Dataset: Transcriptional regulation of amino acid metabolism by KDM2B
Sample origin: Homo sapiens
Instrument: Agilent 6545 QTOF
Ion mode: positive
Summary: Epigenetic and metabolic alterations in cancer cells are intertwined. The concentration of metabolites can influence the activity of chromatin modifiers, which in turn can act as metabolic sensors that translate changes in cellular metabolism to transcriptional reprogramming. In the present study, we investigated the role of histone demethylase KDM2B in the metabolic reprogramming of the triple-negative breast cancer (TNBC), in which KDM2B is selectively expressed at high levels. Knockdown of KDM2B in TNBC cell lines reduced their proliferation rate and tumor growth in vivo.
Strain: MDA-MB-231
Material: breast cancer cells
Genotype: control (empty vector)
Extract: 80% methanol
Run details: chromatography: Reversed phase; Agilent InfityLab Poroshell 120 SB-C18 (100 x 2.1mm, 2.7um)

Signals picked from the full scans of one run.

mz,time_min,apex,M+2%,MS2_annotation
554.4475,17.98,1.7e6,-,
414.4203,17.99,1.8e6,-,
585.5079,17.99,1.6e6,-,
348.3096,18.02,6.8e6,-,C19H42NO4+
331.2837,18.02,5.5e6,-,
446.4186,18.03,7.1e6,-,
443.4192,18.03,5.7e6,-,
470.4746,18.03,2.2e6,-,
417.3760,18.03,2.0e6,-,
441.4117,18.04,1.5e8,-,
548.4880,18.04,1.3e8,-,
559.4929,18.04,4.8e7,-,
409.3849,18.04,1.2e7,-,
546.4795,18.04,1.2e7,-,
375.3279,18.04,7.2e6,-,
459.4410,18.04,2.6e6,-,
366.3723,18.04,1.5e6,-,
446.4293,18.06,5.4e6,-,
540.4468,18.07,1.9e6,-,C28H62NO8+
385.3483,18.08,4.6e7,-,
545.4778,18.08,2.8e7,-,
509.4228,18.08,2.0e7,-,
189.1301,18.08,1.0e7,4,
431.4470,18.08,7.6e6,-,
562.5038,18.08,5.5e6,-,
179.1092,18.08,4.6e6,-,
410.3890,18.08,4.3e6,-,
107.0524,18.08,2.8e6,-,
840.8080,18.08,2.5e6,-,
496.4198,18.08,1.6e6,-,
584.4712,18.08,1.5e6,-,
388.3675,18.10,4.0e6,-,
514.4488,18.10,2.0e6,-,
528.4675,18.11,3.6e6,-,
510.4198,18.12,3.6e6,-,
667.5344,18.12,2.0e6,-,
522.4367,18.13,6.4e7,-,
531.4624,18.13,8.8e6,-,
123.0471,18.14,3.3e7,-,C4H11O2S+
527.4637,18.14,8.1e6,-,
125.0263,18.14,3.3e6,-,
626.4661,18.14,2.7e6,-,
345.3174,18.14,2.1e6,-,
446.4189,18.17,6.1e6,-,
137.0625,18.17,4.4e6,-,
483.4579,18.17,2.2e6,-,
525.4878,18.17,1.8e6,-,
91.0213,18.17,1.8e6,-,
663.4517,18.17,1.7e6,-,
429.4393,18.19,2.9e7,-,
455.4269,18.19,3.4e6,-,
403.2500,18.20,3.0e6,-,
362.3161,18.20,2.8e6,-,
446.4292,18.22,5.4e6,-,
402.3841,18.22,2.5e6,-,
765.5868,18.22,1.6e6,-,
427.4328,18.23,7.3e8,-,
436.4316,18.23,4.1e7,-,
413.4182,18.23,4.2e6,-,
666.5340,18.23,3.9e6,-,
447.4211,18.23,3.0e6,-,
536.4507,18.24,3.2e6,-,
438.4390,18.30,1.9e6,-,
87.0808,18.34,4.6e6,-,
527.3209,18.36,7.3e6,-,
631.3857,18.36,1.6e6,-,
104.1071,18.37,2.0e6,-,
623.3440,18.41,3.0e6,-,
472.4533,18.45,1.8e7,3,
88.1124,18.46,8.6e6,-,
104.1071,18.49,2.1e6,-,
100.1123,18.55,1.8e6,-,C6H14N+
105.0718,18.55,1.6e6,-,
149.0120,18.64,1.3e7,-,
181.0377,18.65,2.6e6,-,
294.9412,18.67,2.6e6,-,
116.9859,18.68,5.1e6,-,
166.9845,18.68,2.1e6,-,
175.9849,18.70,2.1e6,-,
262.9151,18.71,2.5e6,-,
160.0052,18.75,6.7e6,-,
206.0106,18.75,1.8e6,-,
182.9847,18.76,2.7e6,-,
172.9782,18.76,1.8e6,-,
287.8880,18.76,1.6e6,-,
141.9583,18.78,9.9e6,-,
192.9790,18.78,5.0e6,-,
163.9873,18.78,1.6e6,-,
164.9842,18.79,1.6e8,-,
151.0050,18.79,4.5e7,-,
173.9845,18.79,3.6e7,-,
132.9581,18.79,3.4e7,-,
118.9790,18.79,3.2e7,-,
197.0101,18.79,1.0e7,-,
364.8325,18.79,2.7e6,-,
127.9791,18.80,5.5e6,-,
171.9891,18.80,2.4e6,-,
278.8876,18.83,1.1e7,-,
130.9626,18.83,2.1e6,-,
165.9873,18.84,5.1e6,-,
310.9138,18.85,1.7e7,4,
162.9890,18.85,1.0e7,-,
154.9554,18.85,2.6e6,-,
319.9141,18.85,2.5e6,-,
308.9188,18.85,2.2e6,-,
378.8122,18.85,1.8e6,-,
129.1386,18.92,2.0e6,-,
131.1541,18.95,9.3e6,-,
218.1646,18.99,2.4e6,-,
117.1386,19.04,4.2e6,-,C6H17N2+
143.1540,19.06,3.3e6,-,C8H19N2+
136.9893,19.08,6.8e6,-,
295.9273,19.08,1.7e6,-,
177.1383,19.09,6.3e6,-,
98.9844,19.09,1.9e6,-,
191.1537,19.10,9.9e6,-,
145.1695,19.12,1.8e6,-,C8H21N2+
232.1800,19.35,3.0e6,-,
196.0023,19.39,7.8e6,-,
173.0284,19.71,3.8e6,-,
